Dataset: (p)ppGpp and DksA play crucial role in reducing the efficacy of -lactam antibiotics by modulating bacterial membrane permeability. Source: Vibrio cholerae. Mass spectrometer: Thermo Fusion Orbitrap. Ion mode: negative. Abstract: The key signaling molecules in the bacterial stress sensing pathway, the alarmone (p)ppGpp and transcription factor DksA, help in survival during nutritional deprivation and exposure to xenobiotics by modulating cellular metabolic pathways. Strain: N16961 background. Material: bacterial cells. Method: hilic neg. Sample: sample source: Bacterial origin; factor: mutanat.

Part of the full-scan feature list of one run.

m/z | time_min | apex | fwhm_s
436.6694 | 21.23 | 5.0e3 | 80
169.8771 | 21.26 | 8.3e3 | 43
496.6513 | 21.26 | 7.9e3 | 69
382.7000 | 21.26 | 6.8e3 | 103
458.6591 | 21.26 | 6.2e3 | 58
470.6668 | 21.26 | 5.8e3 | 67
154.0369 | 21.29 | 6.3e3 | 115
576.6578 | 21.29 | 6.1e3 | 34
322.7441 | 21.32 | 2.9e4 | 105
308.7675 | 21.32 | 6.0e3 | 119
460.5990 | 21.32 | 4.7e3 | 11
498.6306 | 21.32 | 4.6e3 | 39
594.6287 | 21.32 | 4.4e3 | 11
143.9154 | 21.32 | 4.2e3 | 28
135.9208 | 21.35 | 5.4e4 | 53
554.6100 | 21.35 | 8.1e3 | 46
398.7314 | 21.35 | 5.6e3 | 131
108.0215 | 21.38 | 6.3e3 | 50
338.7754 | 21.41 | 1.2e4 | 129
496.6333 | 21.41 | 7.2e3 | 66
458.6300 | 21.41 | 6.4e3 | 85
544.5997 | 21.41 | 5.4e3 | 35
187.0975 | 21.41 | 5.2e3 | 74
396.6767 | 21.44 | 1.8e4 | 96
394.6795 | 21.44 | 1.1e4 | 83
136.0402 | 21.44 | 5.1e3 | 37
542.6600 | 21.44 | 5.0e3 | 16
306.7702 | 21.46 | 1.5e4 | 110
478.6795 | 21.46 | 9.8e3 | 41
280.8876 | 21.46 | 8.4e3 | 71
378.7053 | 21.46 | 6.4e3 | 101
666.4809 | 21.46 | 5.5e3 | 34
74.9617 | 21.49 | 5.9e3 | 168
100.9644 | 21.49 | 5.7e3 | 66
384.8672 | 21.49 | 4.6e3 | 12
380.7025 | 21.52 | 1.0e4 | 99
568.5865 | 21.52 | 7.4e3 | 133
668.4782 | 21.52 | 5.8e3 | 48
630.5219 | 21.52 | 5.0e3 | 16
219.1755 | 21.52 | 4.3e3 | 28
